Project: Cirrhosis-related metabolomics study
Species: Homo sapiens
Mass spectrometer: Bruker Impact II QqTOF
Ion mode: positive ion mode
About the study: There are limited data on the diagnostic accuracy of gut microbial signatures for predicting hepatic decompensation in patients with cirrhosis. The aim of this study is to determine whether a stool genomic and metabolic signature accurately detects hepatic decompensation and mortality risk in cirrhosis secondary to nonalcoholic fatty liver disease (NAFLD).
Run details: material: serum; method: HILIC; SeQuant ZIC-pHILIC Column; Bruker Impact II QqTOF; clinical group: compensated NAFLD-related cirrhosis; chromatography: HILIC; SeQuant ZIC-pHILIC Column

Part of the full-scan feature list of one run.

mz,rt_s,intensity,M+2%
753.369,248,1.1e3,-
803.377,248,1.1e3,-
870.813,248,1.1e3,-
734.016,248,1.1e3,-
853.408,248,1.1e3,-
714.174,248,1.1e3,-
696.996,248,1.0e3,-
785.545,248,1.0e3,-
743.367,248,1.0e3,-
762.350,248,1.0e3,-
743.856,248,9.9e2,-
702.330,248,9.8e2,-
685.487,248,9.5e2,-
868.413,248,9.1e2,-
719.177,248,9.1e2,-
825.584,248,9.0e2,-
782.047,248,9.0e2,-
899.640,251,2.4e3,56
692.459,251,2.1e3,-
490.294,251,1.9e3,-
745.331,251,1.9e3,-
777.753,251,1.7e3,-
730.920,251,1.7e3,-
809.377,251,1.7e3,-
800.969,251,1.6e3,-
736.328,251,1.6e3,-
768.350,251,1.6e3,-
812.377,251,1.6e3,-
824.384,251,1.6e3,-
797.566,251,1.6e3,-
833.587,251,1.5e3,-
756.537,251,1.5e3,-
884.575,251,1.5e3,-
806.972,251,1.5e3,-
709.342,251,1.5e3,-
736.724,251,1.5e3,-
833.390,251,1.5e3,-
783.756,251,1.5e3,-
809.178,251,1.5e3,-
742.729,251,1.4e3,-
736.925,251,1.4e3,-
727.720,251,1.4e3,-
766.345,251,1.4e3,-
742.129,251,1.4e3,-
818.378,251,1.4e3,-
719.011,251,1.4e3,-
838.996,251,1.4e3,-
847.395,251,1.3e3,-
818.778,251,1.3e3,-
853.804,251,1.3e3,-
753.198,251,1.3e3,-
912.650,251,1.3e3,-
233.164,251,1.3e3,-
806.376,251,1.3e3,-
748.930,251,1.2e3,-
745.930,251,1.2e3,-
734.121,251,1.2e3,-
804.370,251,1.2e3,-
824.780,251,1.1e3,-
742.927,251,1.1e3,-
775.146,251,1.1e3,-
762.876,251,1.0e3,-
797.371,251,1.0e3,-
826.573,251,1.0e3,-
856.206,251,1.0e3,-
872.611,251,1.0e3,-
706.836,251,9.6e2,-
920.646,251,9.5e2,-
874.017,251,8.8e2,-
765.213,251,8.5e2,-
214.150,254,2.4e3,-
109.081,254,2.1e3,-
800.568,254,2.1e3,-
844.597,254,2.0e3,-
786.609,254,2.0e3,-
777.356,254,2.0e3,-
751.532,254,2.0e3,-
815.379,254,1.9e3,-
760.342,254,1.9e3,-
821.383,254,1.9e3,-
780.158,254,1.9e3,-
780.755,254,1.9e3,-
301.125,254,1.9e3,-
830.387,254,1.8e3,-
768.947,254,1.8e3,-
853.597,254,1.8e3,-
838.793,254,1.8e3,-
783.356,254,1.8e3,-
786.159,254,1.7e3,-
829.595,254,1.7e3,-
745.731,254,1.7e3,-
794.965,254,1.7e3,-
791.964,254,1.6e3,-
838.593,254,1.6e3,-
847.599,254,1.6e3,-
759.743,254,1.6e3,-
751.336,254,1.6e3,-
818.184,254,1.6e3,-
815.777,254,1.6e3,-
804.168,254,1.6e3,-
826.787,254,1.5e3,-
687.490,254,1.5e3,-
832.989,254,1.5e3,-
750.527,254,1.5e3,-
774.154,254,1.5e3,-
747.934,254,1.5e3,-
724.015,254,1.4e3,-
777.954,254,1.4e3,-
862.605,254,1.4e3,-
754.524,254,1.4e3,-
841.993,254,1.4e3,-
745.132,254,1.4e3,-
862.206,254,1.3e3,-
820.983,254,1.3e3,-
836.193,254,1.3e3,-
702.498,254,1.3e3,-
868.612,254,1.3e3,-
815.973,254,1.2e3,-
822.575,254,1.2e3,-
821.780,254,1.2e3,-
248.076,254,1.2e3,-
814.574,254,1.2e3,-
826.583,254,1.1e3,-
820.586,254,1.1e3,-
952.919,254,1.1e3,-
433.320,254,1.1e3,-
836.394,254,1.1e3,-
818.976,254,1.1e3,-
908.641,254,1.1e3,-
876.820,254,1.1e3,-
812.176,254,1.1e3,-
723.851,254,1.1e3,-
792.752,254,1.0e3,-
923.648,254,1.0e3,-
748.704,254,9.9e2,-
328.205,254,9.8e2,-
748.030,254,9.6e2,-
856.803,254,9.3e2,-
733.854,254,8.7e2,-
783.556,257,2.5e3,-
818.579,257,2.3e3,-
798.568,257,2.1e3,-
795.163,257,2.0e3,-
806.770,257,2.0e3,-
827.185,257,2.0e3,-
797.767,257,2.0e3,-
789.361,257,1.9e3,-
760.139,257,1.9e3,-
760.540,257,1.9e3,-
783.158,257,1.9e3,-
829.787,257,1.8e3,-
786.559,257,1.8e3,-
812.574,257,1.8e3,-
824.178,257,1.7e3,-
774.751,257,1.7e3,-
829.988,257,1.7e3,-
841.594,257,1.7e3,-
789.159,257,1.7e3,-
803.970,257,1.7e3,-
728.517,257,1.6e3,-
850.402,257,1.6e3,-
812.774,257,1.6e3,-
832.794,257,1.5e3,-
763.140,257,1.5e3,-
765.943,257,1.5e3,-
757.141,257,1.5e3,-
766.141,257,1.5e3,-
876.613,257,1.5e3,-
771.351,257,1.5e3,-
865.607,257,1.5e3,-
772.545,257,1.4e3,-
835.791,257,1.4e3,-
754.336,257,1.4e3,-
786.752,257,1.4e3,-
772.147,257,1.3e3,-
833.190,257,1.3e3,-
741.194,257,1.3e3,-
871.011,257,1.3e3,-
812.971,257,1.3e3,-
853.206,257,1.3e3,-
785.960,257,1.3e3,-
804.564,257,1.3e3,-
844.797,257,1.2e3,-
856.406,257,1.2e3,-
874.218,257,1.2e3,-
731.021,257,1.2e3,-
882.623,257,1.2e3,-
839.192,257,1.2e3,-
800.372,257,1.2e3,-
847.802,257,1.2e3,-
859.602,257,1.2e3,-
847.201,257,1.2e3,-
741.023,257,1.1e3,-
783.955,257,1.1e3,-
890.628,257,1.1e3,-
850.797,257,1.1e3,-
853.398,257,1.1e3,-
736.025,257,1.1e3,-
859.205,257,1.1e3,-
897.636,257,9.8e2,-
